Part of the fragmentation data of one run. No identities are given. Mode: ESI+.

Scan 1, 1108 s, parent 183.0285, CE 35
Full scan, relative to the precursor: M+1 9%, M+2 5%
(98.985;34)
(99.044;18)
(110.072;49)
(118.986;33)
(134.999;28)
(135.992;31)
(136.000;42)
(136.996;851)
(153.010;35)
(154.011;36)
(155.007;999)
(156.987;177)
(157.012;16)
(160.012;288)
(166.134;31)
(174.998;61)
(178.023;470)
(183.028;31)

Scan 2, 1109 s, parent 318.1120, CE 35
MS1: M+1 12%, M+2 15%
(217.162;278)
(219.017;107)
(230.033;95)
(248.044;427)
(254.033;204)
(268.049;59)
(268.946;241)
(270.065;125)
(272.044;103)
(272.081;132)
(272.955;72)
(288.076;149)
(290.091;632)
(294.935;804)
(294.951;204)
(295.096;573)
(313.107;999)
(318.112;119)

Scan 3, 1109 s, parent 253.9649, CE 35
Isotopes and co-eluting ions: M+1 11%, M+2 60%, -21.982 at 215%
(54.042;42)
(184.991;45)
(212.938;999)
(227.021;55)
(230.950;970)
(248.954;311)
(253.965;155)

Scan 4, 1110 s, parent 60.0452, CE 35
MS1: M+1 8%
(60.045;999)
(60.082;20)

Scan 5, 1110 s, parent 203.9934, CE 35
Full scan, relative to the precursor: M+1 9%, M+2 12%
(136.950;11)
(136.988;67)
(154.998;999)
(160.004;37)
(162.929;10)
(173.009;256)
(178.014;682)
(180.977;40)
(196.025;36)
(198.988;57)
(201.030;27)
(203.993;17)

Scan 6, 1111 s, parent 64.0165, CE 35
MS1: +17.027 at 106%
(55.799;924)
(62.216;867)
(64.019;999)

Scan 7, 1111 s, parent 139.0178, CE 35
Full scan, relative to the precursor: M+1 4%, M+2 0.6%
(56.966;999)
(63.931;79)
(69.054;85)
(97.992;147)
(116.002;184)
(134.013;254)

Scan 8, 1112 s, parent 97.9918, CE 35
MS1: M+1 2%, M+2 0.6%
(56.966;999)
(74.976;17)

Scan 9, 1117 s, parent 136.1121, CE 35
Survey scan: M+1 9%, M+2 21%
(121.089;17)
(136.112;999)

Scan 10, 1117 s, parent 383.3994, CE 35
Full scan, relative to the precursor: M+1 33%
(72.982;100)
(105.082;148)
(118.936;118)
(193.134;212)
(215.000;366)
(215.013;999)
(223.840;117)
(266.958;138)
(272.918;244)
(282.934;133)
(290.927;698)
(295.073;140)
(338.371;122)
(338.397;136)
(364.051;136)

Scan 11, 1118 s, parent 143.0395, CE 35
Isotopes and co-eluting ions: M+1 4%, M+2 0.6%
(60.987;18)
(76.890;19)
(78.998;52)
(79.962;21)
(97.008;140)
(102.013;32)
(120.024;999)
(138.034;130)
(143.040;46)

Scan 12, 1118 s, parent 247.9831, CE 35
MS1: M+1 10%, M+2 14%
(70.026;18)
(133.102;19)
(136.988;55)
(154.998;994)
(160.004;38)
(173.009;362)
(178.014;999)
(180.978;47)
(189.165;22)
(196.025;67)
(198.971;49)
(198.988;85)
(201.030;38)
(203.993;98)
(206.934;59)
(219.041;29)
(222.005;49)
(224.945;101)

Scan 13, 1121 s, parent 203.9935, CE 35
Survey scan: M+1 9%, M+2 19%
(136.950;11)
(136.988;67)
(154.998;999)
(160.004;45)
(173.009;305)
(178.014;736)
(180.977;36)
(196.025;37)
(198.988;40)
(201.030;36)

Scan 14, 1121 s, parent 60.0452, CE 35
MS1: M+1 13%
(60.045;999)
(60.082;22)

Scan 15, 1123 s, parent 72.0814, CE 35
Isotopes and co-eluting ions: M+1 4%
(53.039;6)
(55.055;214)
(56.050;6)
(57.058;63)
(72.081;999)

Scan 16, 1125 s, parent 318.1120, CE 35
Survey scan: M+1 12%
(219.017;123)
(230.033;167)
(248.044;443)
(254.033;249)
(268.049;120)
(268.946;303)
(270.064;208)
(272.044;132)
(272.080;126)
(288.075;244)
(290.091;934)
(292.923;89)
(294.935;936)
(294.951;163)
(295.096;759)
(295.938;89)
(313.107;999)
(318.112;121)

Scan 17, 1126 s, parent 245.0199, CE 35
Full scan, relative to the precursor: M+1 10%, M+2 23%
(54.012;58)
(61.896;51)
(67.081;54)
(72.876;67)
(72.881;61)
(73.965;58)
(97.123;55)
(128.954;505)
(154.998;741)
(160.828;66)
(173.009;230)
(174.201;72)
(178.014;999)
(203.994;187)
(212.988;120)
(216.983;93)
(218.955;928)
(219.048;290)

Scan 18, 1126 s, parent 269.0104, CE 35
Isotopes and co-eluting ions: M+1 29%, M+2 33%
(84.885;152)
(128.954;637)
(134.999;357)
(153.009;261)
(158.015;445)
(158.099;143)
(176.026;999)
(191.844;138)
(198.962;265)
(199.042;177)
(260.927;165)
(264.095;335)

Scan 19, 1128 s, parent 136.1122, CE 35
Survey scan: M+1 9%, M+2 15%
(121.089;23)
(136.112;999)

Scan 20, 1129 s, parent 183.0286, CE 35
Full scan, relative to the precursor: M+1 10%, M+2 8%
(110.072;35)
(117.982;28)
(118.986;30)
(134.999;22)
(135.992;40)
(136.000;46)
(136.997;800)
(154.010;46)
(155.007;999)
(156.987;187)
(157.012;21)
(160.012;322)
(160.063;16)
(166.134;20)
(174.998;65)
(177.027;17)
(178.023;512)
(183.029;29)

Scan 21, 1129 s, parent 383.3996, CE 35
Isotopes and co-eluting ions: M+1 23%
(51.077;162)
(66.037;148)
(193.133;237)
(194.185;205)
(227.018;211)
(282.936;194)
(290.927;999)
(347.385;222)

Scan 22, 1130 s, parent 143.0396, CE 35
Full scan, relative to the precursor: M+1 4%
(72.082;15)
(73.023;17)
(78.998;35)
(97.008;186)
(100.112;15)
(102.014;17)
(105.073;15)
(120.024;999)
(138.034;105)
(143.040;37)

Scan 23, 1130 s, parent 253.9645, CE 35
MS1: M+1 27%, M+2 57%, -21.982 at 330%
(70.000;40)
(72.947;57)
(72.963;40)
(72.969;59)
(73.008;49)
(73.100;61)
(118.039;47)
(139.003;39)
(182.192;41)
(212.938;999)
(219.137;220)
(230.950;893)
(248.954;340)
(253.965;163)

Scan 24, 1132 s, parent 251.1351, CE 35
(50.906;378)
(59.050;544)
(95.050;616)
(121.101;388)
(153.070;615)
(181.068;480)
(205.104;883)
(241.988;999)

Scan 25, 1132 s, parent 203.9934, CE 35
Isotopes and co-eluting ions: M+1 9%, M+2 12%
(136.988;67)
(154.998;999)
(157.003;10)
(160.004;46)
(162.929;11)
(173.009;272)
(178.014;636)
(180.978;32)
(180.993;11)
(196.025;24)
(198.988;46)
(201.030;29)
(203.993;18)

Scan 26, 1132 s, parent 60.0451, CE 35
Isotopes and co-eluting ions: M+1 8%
(60.045;999)
(60.082;21)

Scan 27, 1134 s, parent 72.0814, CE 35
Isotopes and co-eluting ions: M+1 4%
(53.039;5)
(55.055;213)
(56.050;6)
(57.058;72)
(72.082;999)

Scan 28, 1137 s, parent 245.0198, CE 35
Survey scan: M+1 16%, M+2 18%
(66.988;61)
(69.879;71)
(69.882;92)
(70.000;61)
(124.956;73)
(128.954;628)
(136.987;109)
(154.998;963)
(159.023;84)
(173.009;342)
(178.014;999)
(188.109;81)
(203.994;184)
(205.968;76)
(212.988;130)
(216.983;98)
(218.955;966)
(222.007;99)

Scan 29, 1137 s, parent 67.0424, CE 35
(57.243;673)
(60.817;775)
(67.042;999)

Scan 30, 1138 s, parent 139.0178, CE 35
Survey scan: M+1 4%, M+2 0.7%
(56.966;999)
(68.881;92)
(75.029;79)
(92.118;97)
(96.081;88)
(97.992;181)
(116.002;245)

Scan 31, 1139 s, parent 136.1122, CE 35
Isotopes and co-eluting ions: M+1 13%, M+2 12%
(121.089;21)
(136.112;999)

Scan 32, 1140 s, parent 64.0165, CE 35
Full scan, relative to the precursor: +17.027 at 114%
(57.805;637)
(64.019;999)

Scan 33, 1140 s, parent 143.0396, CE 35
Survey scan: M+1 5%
(65.036;15)
(67.931;17)
(78.998;60)
(87.893;16)
(97.008;179)
(120.024;999)
(138.034;105)
(143.040;36)

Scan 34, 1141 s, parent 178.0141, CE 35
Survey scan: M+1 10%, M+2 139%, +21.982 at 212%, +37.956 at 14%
(56.966;156)
(75.001;11)
(97.992;67)
(109.025;12)
(116.002;187)
(134.013;435)
(134.999;38)
(138.976;14)
(139.018;17)
(152.023;109)
(153.009;57)
(156.987;999)
(157.029;57)
(158.015;28)
(174.985;695)
(174.998;286)
(175.040;12)
(176.026;37)

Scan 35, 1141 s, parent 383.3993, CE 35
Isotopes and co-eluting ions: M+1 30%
(67.037;130)
(142.058;171)
(189.003;166)
(193.134;215)
(227.025;175)
(272.917;181)
(275.308;152)
(290.927;999)

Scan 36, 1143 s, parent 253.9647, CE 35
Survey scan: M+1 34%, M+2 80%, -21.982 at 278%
(69.071;59)
(146.888;46)
(206.038;52)
(212.938;899)
(215.967;435)
(230.950;999)
(248.954;356)
(253.964;94)

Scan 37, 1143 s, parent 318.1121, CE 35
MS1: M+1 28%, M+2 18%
(219.018;70)
(230.033;133)
(248.044;398)
(254.033;213)
(268.049;119)
(268.946;258)
(270.064;214)
(272.044;83)
(272.081;173)
(272.956;108)
(276.940;125)
(288.075;198)
(290.091;739)
(294.935;728)
(294.952;211)
(295.096;631)
(313.107;999)
(318.112;80)

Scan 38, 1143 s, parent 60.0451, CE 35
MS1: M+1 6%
(60.045;999)
(60.082;20)

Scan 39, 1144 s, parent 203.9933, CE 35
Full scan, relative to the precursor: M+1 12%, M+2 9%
(136.950;11)
(136.988;60)
(154.998;999)
(160.004;55)
(162.929;10)
(173.009;292)
(178.014;667)
(180.977;36)
(196.025;31)
(198.988;54)
(201.030;32)
(203.994;17)

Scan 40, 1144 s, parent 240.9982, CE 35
(125.108;45)
(132.966;40)
(150.976;63)
(171.113;128)
(173.993;53)
(194.978;150)
(194.987;235)
(212.988;999)
(212.998;197)
(214.939;62)
(217.970;90)
(217.993;31)
(218.003;111)
(230.999;242)
(234.971;26)
(235.971;185)
(236.004;312)
(236.014;55)

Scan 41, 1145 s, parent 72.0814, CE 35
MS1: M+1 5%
(53.039;7)
(55.055;223)
(56.050;6)
(57.058;76)
(72.082;999)

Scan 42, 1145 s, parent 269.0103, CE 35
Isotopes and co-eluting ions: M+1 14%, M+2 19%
(87.088;97)
(107.086;90)
(128.954;289)
(134.999;198)
(141.819;95)
(153.010;262)
(158.015;300)
(176.025;511)
(181.032;143)
(198.963;116)
(199.042;123)
(215.850;999)
(217.915;103)

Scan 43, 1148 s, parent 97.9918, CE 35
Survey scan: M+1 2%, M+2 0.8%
(56.966;999)
(74.976;14)

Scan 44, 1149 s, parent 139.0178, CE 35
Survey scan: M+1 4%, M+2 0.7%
(56.966;999)
(79.055;95)
(84.005;103)
(97.992;180)
(114.970;102)
(116.002;141)
(134.013;242)

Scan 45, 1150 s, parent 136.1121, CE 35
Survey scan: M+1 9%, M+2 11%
(121.089;17)
(136.112;999)

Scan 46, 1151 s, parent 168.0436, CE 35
(84.012;67)
(100.025;40)
(102.022;861)
(105.868;39)
(120.033;703)
(121.994;49)
(122.012;324)
(125.038;49)
(126.078;55)
(140.004;42)
(140.022;171)
(140.028;45)
(143.048;50)
(145.028;999)
(163.020;145)
(163.038;325)
(163.045;44)
(168.044;119)

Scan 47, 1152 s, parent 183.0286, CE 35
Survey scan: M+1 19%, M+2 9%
(73.054;17)
(81.071;18)
(110.072;38)
(117.981;18)
(118.986;40)
(134.999;30)
(135.992;40)
(136.000;23)
(136.996;796)
(153.010;34)
(154.010;37)
(155.007;999)
(156.987;187)
(160.012;312)
(166.134;27)
(174.997;68)
(178.023;512)
(183.028;25)

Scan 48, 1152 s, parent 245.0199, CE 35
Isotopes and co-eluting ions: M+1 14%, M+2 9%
(59.900;61)
(61.980;64)
(83.004;63)
(111.939;68)
(128.954;646)
(154.998;784)
(160.003;97)
(173.009;293)
(175.098;61)
(178.014;989)
(203.994;240)
(212.988;158)
(216.984;101)
(218.955;999)
(222.008;127)

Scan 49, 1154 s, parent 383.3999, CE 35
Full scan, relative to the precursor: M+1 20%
(73.015;160)
(101.905;165)
(105.959;161)
(153.886;173)
(193.134;194)
(196.017;195)
(227.044;226)
(266.957;264)
(269.709;174)
(290.928;999)
(308.937;188)
(356.920;203)

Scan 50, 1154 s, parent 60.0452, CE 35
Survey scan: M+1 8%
(60.045;999)
(60.082;19)

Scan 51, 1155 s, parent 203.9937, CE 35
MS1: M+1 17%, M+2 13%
(85.029;10)
(136.950;16)
(136.988;71)
(154.998;999)
(160.004;53)
(162.929;12)
(173.009;285)
(178.014;677)
(180.977;29)
(180.994;12)
(196.025;40)
(198.988;52)
(201.030;40)
(203.994;10)

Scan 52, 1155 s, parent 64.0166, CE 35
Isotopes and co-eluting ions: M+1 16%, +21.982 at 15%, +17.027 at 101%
(50.599;984)
(54.902;999)
(57.451;997)
(59.869;978)

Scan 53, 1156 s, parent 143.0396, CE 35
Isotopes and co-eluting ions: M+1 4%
(60.987;21)
(67.072;16)
(70.075;16)
(73.025;17)
(73.068;17)
(73.961;13)
(78.948;14)
(78.998;35)
(81.040;15)
(83.050;15)
(97.008;115)
(102.014;25)
(105.123;15)
(120.024;999)
(138.034;91)
(143.040;38)

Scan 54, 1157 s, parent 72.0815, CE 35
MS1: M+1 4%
(53.039;6)
(55.055;200)
(56.050;7)
(57.058;75)
(72.082;999)

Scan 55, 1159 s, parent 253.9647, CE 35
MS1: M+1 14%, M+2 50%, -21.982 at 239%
(152.858;44)
(212.938;858)
(227.011;67)
(230.950;999)
(248.954;289)
(253.965;147)

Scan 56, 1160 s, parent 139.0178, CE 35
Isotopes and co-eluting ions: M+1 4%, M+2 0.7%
(56.966;999)
(62.948;98)
(87.105;86)
(97.992;160)
(98.097;97)
(115.865;81)
(116.002;221)
(134.013;210)

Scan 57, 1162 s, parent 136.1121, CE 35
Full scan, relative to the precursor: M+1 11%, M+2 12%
(121.089;20)
(136.112;999)

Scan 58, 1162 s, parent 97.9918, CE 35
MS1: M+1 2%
(56.966;999)
(74.976;19)

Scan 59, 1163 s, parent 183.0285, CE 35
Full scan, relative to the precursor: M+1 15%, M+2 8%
(95.086;21)
(110.072;29)
(117.981;26)
(118.986;21)
(134.999;20)
(135.992;46)
(136.000;34)
(136.997;756)
(153.010;26)
(154.010;43)
(155.007;999)
(156.987;201)
(160.012;259)
(166.134;19)
(174.997;54)
(176.026;19)
(178.023;469)
(183.029;22)

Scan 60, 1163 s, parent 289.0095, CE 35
(65.062;836)
(151.888;807)
(154.998;999)
(178.015;776)

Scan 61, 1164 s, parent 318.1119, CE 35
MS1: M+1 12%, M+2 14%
(219.017;95)
(219.143;98)
(230.033;78)
(248.044;457)
(254.033;215)
(268.048;85)
(268.946;294)
(270.063;183)
(272.044;138)
(272.081;126)
(276.939;66)
(288.075;130)
(290.091;596)
(294.935;654)
(294.952;243)
(295.096;635)
(313.107;999)
(318.113;111)

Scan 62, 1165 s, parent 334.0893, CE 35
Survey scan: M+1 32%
(57.909;56)
(68.037;62)
(69.890;68)
(257.040;66)
(270.923;83)
(284.259;63)
(284.924;161)
(286.042;121)
(288.057;924)
(288.933;112)
(292.903;210)
(292.917;227)
(305.284;63)
(306.068;838)
(310.913;999)
(311.074;88)
(329.084;102)

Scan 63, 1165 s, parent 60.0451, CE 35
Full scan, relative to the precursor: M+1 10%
(60.045;999)
(60.082;17)

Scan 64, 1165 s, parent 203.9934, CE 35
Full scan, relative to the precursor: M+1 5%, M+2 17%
(136.950;14)
(136.988;67)
(154.998;999)
(160.004;53)
(162.929;13)
(173.009;323)
(178.014;693)
(180.977;43)
(180.994;11)
(196.025;34)
(198.988;50)
(199.005;12)
(201.031;27)
(203.993;11)

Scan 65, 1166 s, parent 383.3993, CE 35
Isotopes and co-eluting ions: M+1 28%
(72.106;210)
(87.005;211)
(116.891;192)
(146.810;165)
(208.940;189)
(266.957;427)
(272.918;264)
(274.718;194)
(274.893;181)
(290.927;999)
(312.911;234)
(334.919;211)
(355.893;206)

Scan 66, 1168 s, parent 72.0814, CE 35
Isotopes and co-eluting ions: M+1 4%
(53.039;5)
(55.055;219)
(56.050;5)
(57.058;73)
(72.082;999)

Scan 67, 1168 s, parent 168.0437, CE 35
(84.012;68)
(102.022;797)
(104.002;37)
(120.033;602)
(122.012;283)
(122.017;48)
(125.038;43)
(126.078;92)
(126.849;38)
(130.019;36)
(140.005;40)
(140.022;128)
(145.028;999)
(148.131;39)
(163.020;92)
(163.038;297)
(163.045;44)
(168.044;73)

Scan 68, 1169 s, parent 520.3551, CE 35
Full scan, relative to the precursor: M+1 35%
(72.947;505)
(72.972;542)
(73.017;595)
(86.989;479)
(87.013;546)
(109.989;579)
(136.831;559)
(157.939;541)
(242.093;544)
(251.046;912)
(300.773;638)
(307.110;658)
(363.172;999)
(419.233;700)
(472.520;523)

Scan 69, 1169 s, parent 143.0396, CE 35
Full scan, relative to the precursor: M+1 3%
(62.082;17)
(78.998;48)
(79.902;17)
(96.044;17)
(97.008;145)
(100.113;18)
(102.014;29)
(102.022;25)
(120.024;999)
(138.034;105)
(143.040;38)

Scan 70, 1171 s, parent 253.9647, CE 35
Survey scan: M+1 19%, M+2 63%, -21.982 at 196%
(63.952;49)
(67.924;47)
(72.933;54)
(72.936;52)
(174.946;55)
(212.938;999)
(219.272;245)
(230.949;882)
(242.195;57)
(248.954;246)
(249.088;67)
(253.965;153)

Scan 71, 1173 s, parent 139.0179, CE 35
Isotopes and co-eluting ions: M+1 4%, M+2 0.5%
(56.966;999)
(90.932;105)
(97.992;225)
(116.002;249)
(131.055;117)
(134.013;213)

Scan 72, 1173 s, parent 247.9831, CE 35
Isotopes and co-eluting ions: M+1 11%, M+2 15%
(87.104;14)
(130.170;15)
(136.988;73)
(154.998;933)
(160.004;61)
(173.009;337)
(178.014;999)
(180.977;51)
(196.025;47)
(198.971;21)
(198.988;82)
(201.030;54)
(203.993;80)
(206.934;74)
(218.894;56)
(219.042;16)
(222.004;56)
(224.944;129)

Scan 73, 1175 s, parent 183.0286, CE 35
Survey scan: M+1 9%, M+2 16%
(95.086;20)
(98.985;16)
(110.072;49)
(118.986;25)
(135.992;32)
(136.000;26)
(136.996;787)
(153.010;32)
(154.011;37)
(155.007;999)
(156.987;178)
(160.012;318)
(166.134;21)
(174.998;46)
(176.026;21)
(177.027;17)
(178.023;502)
(183.029;19)

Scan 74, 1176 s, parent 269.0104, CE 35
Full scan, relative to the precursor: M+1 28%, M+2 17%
(73.062;102)
(73.079;141)
(85.998;111)
(86.966;110)
(115.855;106)
(128.954;346)
(134.999;299)
(153.010;269)
(158.015;231)
(176.026;688)
(181.031;117)
(198.963;134)
(199.042;204)
(205.083;125)
(215.850;999)

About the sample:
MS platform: Q Exactive
Sample: material: standard mix of compounds in water; run type: standard; method: HILIC positive mode DDA; sample source: Standards; chromatography: HILIC; SeQuant ZIC- pHILIC (150 x 2.1mm,5um)
Data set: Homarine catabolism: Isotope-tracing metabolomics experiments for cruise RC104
